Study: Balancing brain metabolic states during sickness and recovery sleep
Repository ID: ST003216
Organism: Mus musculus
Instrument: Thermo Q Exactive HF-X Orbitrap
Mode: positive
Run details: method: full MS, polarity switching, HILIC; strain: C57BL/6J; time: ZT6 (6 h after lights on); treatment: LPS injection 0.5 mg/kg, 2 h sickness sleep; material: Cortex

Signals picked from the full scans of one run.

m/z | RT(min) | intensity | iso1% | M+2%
233.1132 | 8.53 | 1.2e6 | - | -
79.0212 | 8.53 | 5.6e5 | - | -
361.0868 | 8.55 | 4.1e6 | - | -
127.0190 | 8.55 | 2.6e6 | - | -
876.1087 | 8.55 | 2.1e6 | 58 | 32
174.0873 | 8.55 | 1.9e6 | - | -
518.0919 | 8.55 | 1.4e6 | - | -
752.0932 | 8.55 | 1.1e6 | - | -
376.0507 | 8.57 | 5.1e6 | - | -
283.1095 | 8.57 | 3.2e6 | - | -
98.9841 | 8.57 | 2.9e6 | - | -
261.6045 | 8.57 | 2.2e6 | - | -
469.1973 | 8.57 | 1.1e6 | - | -
378.0465 | 8.57 | 6.8e5 | - | -
126.4343 | 8.57 | 6.1e5 | - | -
256.9080 | 8.58 | 2.1e6 | - | -
393.0772 | 8.58 | 2.1e6 | - | -
259.3200 | 8.58 | 2.0e6 | - | -
240.0992 | 8.58 | 1.3e6 | - | -
814.5998 | 8.58 | 1.2e6 | - | -
813.6016 | 8.58 | 1.2e6 | - | -
280.0921 | 8.58 | 6.5e5 | - | -
502.0682 | 8.58 | 5.9e5 | - | -
689.0874 | 8.58 | 5.3e5 | - | -
71.0718 | 8.58 | 4.2e5 | - | -
90.0548 | 8.60 | 4.3e6 | - | -
126.0251 | 8.60 | 4.2e6 | - | -
258.1224 | 8.60 | 3.8e6 | - | -
258.1336 | 8.60 | 2.9e6 | - | -
515.2124 | 8.60 | 2.5e6 | - | -
258.1276 | 8.60 | 2.4e6 | - | -
258.0913 | 8.60 | 2.3e6 | - | -
258.0887 | 8.60 | 2.2e6 | - | -
86.0964 | 8.60 | 1.6e6 | - | -
126.0275 | 8.60 | 9.5e5 | - | -
171.1379 | 8.60 | 5.8e5 | - | -
166.0623 | 8.60 | 5.6e5 | - | -
169.0442 | 8.60 | 5.4e5 | - | -
336.0869 | 8.62 | 3.1e6 | - | -
126.0260 | 8.62 | 1.8e6 | - | -
389.1789 | 8.64 | 4.7e6 | - | -
230.0956 | 8.68 | 5.0e6 | - | -
215.0695 | 8.68 | 2.8e6 | - | -
426.0469 | 8.68 | 1.9e6 | - | -
94.0622 | 8.68 | 1.2e6 | - | -
186.1059 | 8.68 | 9.1e5 | - | -
72.0552 | 8.70 | 2.5e6 | - | -
115.0502 | 8.72 | 2.7e6 | - | -
87.0787 | 8.72 | 2.3e6 | - | -
135.0843 | 8.72 | 1.4e6 | - | -
264.1430 | 8.73 | 2.9e6 | - | -
65.7858 | 8.73 | 1.1e6 | - | -
65.7854 | 8.77 | 1.6e6 | - | -
349.0667 | 8.79 | 3.1e6 | - | -
87.0787 | 8.79 | 2.7e6 | - | -
87.0161 | 8.79 | 2.0e6 | - | -
87.0169 | 8.79 | 1.5e6 | - | -
238.9693 | 8.79 | 8.9e5 | - | -
695.1326 | 8.81 | 5.9e6 | - | -
132.5189 | 8.81 | 5.5e6 | - | -
131.6366 | 8.81 | 5.4e6 | - | -
72.0553 | 8.81 | 2.7e6 | - | -
666.1314 | 8.81 | 1.9e6 | - | -
131.6353 | 8.81 | 1.8e6 | - | -
132.5204 | 8.81 | 1.6e6 | - | -
370.0518 | 8.81 | 1.1e6 | - | -
343.1641 | 8.83 | 4.7e6 | - | -
261.1442 | 8.83 | 2.6e6 | - | -
426.0470 | 8.83 | 1.3e6 | - | -
255.1450 | 8.85 | 2.2e6 | - | -
112.9997 | 8.86 | 1.9e6 | - | -
655.1533 | 8.86 | 1.7e6 | - | -
176.9712 | 8.86 | 1.5e6 | - | -
133.0826 | 8.88 | 3.3e6 | - | -
559.1573 | 8.88 | 1.5e6 | - | -
519.1783 | 8.88 | 1.2e6 | - | -
100.0215 | 8.88 | 1.1e6 | - | -
127.1116 | 8.88 | 6.2e5 | - | -
233.0588 | 8.90 | 3.9e6 | - | -
120.0655 | 8.90 | 1.6e6 | - | -
110.0270 | 8.90 | 1.3e6 | - | -
259.1131 | 8.90 | 1.1e6 | - | -
77.0213 | 8.92 | 4.1e6 | - | -
77.0220 | 8.92 | 3.0e6 | - | -
189.1232 | 8.92 | 2.6e6 | - | -
162.0219 | 8.92 | 2.1e6 | - | -
291.0641 | 8.92 | 1.9e6 | - | -
245.0589 | 8.92 | 1.6e6 | - | -
116.0164 | 8.92 | 7.2e5 | - | -
127.0753 | 8.92 | 4.7e5 | - | -
615.1742 | 8.94 | 5.5e6 | 24 | -
309.0886 | 8.94 | 2.8e6 | - | -
524.0572 | 8.94 | 2.0e6 | - | -
73.7891 | 8.94 | 1.1e6 | - | -
73.7898 | 8.94 | 6.2e5 | - | -
83.1390 | 8.94 | 5.6e5 | - | -
147.0667 | 8.96 | 4.0e6 | - | -
428.0360 | 8.96 | 1.6e6 | - | -
308.1361 | 8.96 | 1.6e6 | - | -
170.0923 | 8.96 | 6.6e5 | - | -
147.0712 | 8.98 | 5.3e6 | - | -
142.0321 | 8.98 | 1.4e6 | - | -
130.0560 | 8.98 | 1.1e6 | - | -
130.0764 | 8.98 | 1.0e6 | - | -
112.0392 | 8.99 | 1.2e6 | - | -
85.0514 | 8.99 | 4.5e5 | - | -
454.1594 | 9.01 | 1.4e6 | - | -
129.6193 | 9.01 | 7.3e5 | - | -
130.4823 | 9.01 | 7.1e5 | - | -
166.0975 | 9.01 | 6.1e5 | - | -
213.0947 | 9.01 | 5.5e5 | - | -
330.0725 | 9.03 | 4.3e6 | - | -
147.5965 | 9.03 | 2.1e6 | - | -
146.5590 | 9.03 | 1.9e6 | - | -
85.0414 | 9.03 | 1.2e6 | - | -
358.1637 | 9.03 | 1.2e6 | - | -
107.0603 | 9.03 | 8.9e5 | - | -
75.0310 | 9.03 | 6.6e5 | - | -
95.0127 | 9.03 | 4.3e5 | - | -
148.0644 | 9.05 | 5.8e6 | - | -
131.0469 | 9.05 | 3.0e6 | - | -
169.0583 | 9.05 | 2.2e6 | - | -
537.1653 | 9.05 | 5.1e5 | - | -
212.1196 | 9.05 | 4.5e5 | - | -
133.0607 | 9.07 | 5.4e6 | - | -
148.0539 | 9.07 | 2.5e6 | - | -
425.0439 | 9.07 | 1.7e6 | - | -
489.1921 | 9.07 | 9.1e5 | - | -
212.0699 | 9.07 | 6.2e5 | - | -
214.0907 | 9.09 | 3.6e6 | - | -
85.0284 | 9.09 | 2.5e6 | - | -
131.0339 | 9.09 | 1.9e6 | - | -
127.0390 | 9.09 | 1.1e6 | - | -
148.5856 | 9.09 | 9.7e5 | - | -
89.0548 | 9.09 | 7.2e5 | - | -
214.0991 | 9.09 | 5.1e5 | - | -
109.1012 | 9.09 | 5.0e5 | - | -
360.1495 | 9.11 | 5.2e6 | - | -
105.0674 | 9.11 | 1.4e6 | - | -
367.1493 | 9.11 | 1.4e6 | - | -
136.0636 | 9.11 | 8.6e5 | - | -
97.0284 | 9.11 | 7.6e5 | - | -
490.1760 | 9.12 | 4.9e6 | 21 | -
365.1050 | 9.12 | 2.7e6 | - | -
190.1186 | 9.12 | 1.5e6 | - | -
220.1819 | 9.12 | 5.6e5 | - | -
80.0494 | 9.14 | 4.7e6 | - | -
315.1580 | 9.14 | 3.2e6 | - | -
170.0423 | 9.14 | 2.3e6 | - | -
295.1133 | 9.14 | 1.8e6 | - | -
463.1461 | 9.14 | 4.1e5 | - | -
768.1217 | 9.14 | 3.8e5 | - | -
184.0664 | 9.16 | 2.3e6 | - | -
256.0925 | 9.16 | 1.1e6 | - | -
251.1237 | 9.16 | 7.1e5 | - | -
68.0495 | 9.18 | 1.9e6 | - | -
128.0706 | 9.18 | 1.7e6 | - | -
207.1338 | 9.18 | 1.3e6 | - | -
446.1864 | 9.18 | 1.1e6 | - | -
87.0374 | 9.18 | 1.1e6 | - | -
104.3798 | 9.18 | 8.8e5 | - | -
103.7626 | 9.18 | 6.9e5 | - | -
79.0211 | 9.18 | 6.1e5 | - | -
82.0651 | 9.20 | 2.4e6 | - | -
470.1433 | 9.20 | 4.7e5 | - | -
348.0036 | 9.20 | 3.6e5 | - | -
238.9756 | 9.20 | 3.5e5 | - | -
326.0216 | 9.22 | 3.0e6 | - | -
206.0553 | 9.22 | 2.4e6 | - | -
184.0878 | 9.22 | 7.3e5 | - | -
118.0862 | 9.24 | 6.0e6 | - | -
427.1055 | 9.24 | 1.1e6 | - | -
222.0291 | 9.24 | 6.6e5 | - | -
184.8015 | 9.24 | 5.5e5 | - | -
183.3490 | 9.24 | 5.0e5 | - | -
171.1379 | 9.24 | 4.2e5 | - | -
279.1184 | 9.25 | 5.0e6 | 11 | -
124.9998 | 9.25 | 4.2e6 | - | -
86.0964 | 9.25 | 2.0e6 | - | -
395.1606 | 9.25 | 1.2e6 | - | -
70.0286 | 9.25 | 1.2e6 | - | -
265.1029 | 9.25 | 9.2e5 | - | -
156.0420 | 9.25 | 9.1e5 | - | -
245.1130 | 9.25 | 8.8e5 | - | -
491.0770 | 9.25 | 5.6e5 | - | -
176.0497 | 9.27 | 5.3e6 | 21 | -
176.0629 | 9.27 | 2.7e6 | - | -
176.0486 | 9.27 | 2.4e6 | - | -
399.1288 | 9.27 | 2.3e6 | - | -
323.1080 | 9.27 | 8.4e5 | - | -
163.0751 | 9.27 | 4.6e5 | - | -
116.0705 | 9.29 | 1.3e6 | - | -
423.0742 | 9.29 | 1.0e6 | - | -
355.2837 | 9.29 | 5.5e5 | - | -
144.0655 | 9.31 | 4.6e6 | - | -
184.0933 | 9.31 | 4.5e6 | - | -
455.0640 | 9.31 | 1.2e6 | - | -
516.4254 | 9.31 | 1.0e6 | - | -
98.0600 | 9.31 | 8.9e5 | - | -
320.0365 | 9.31 | 7.0e5 | - | -
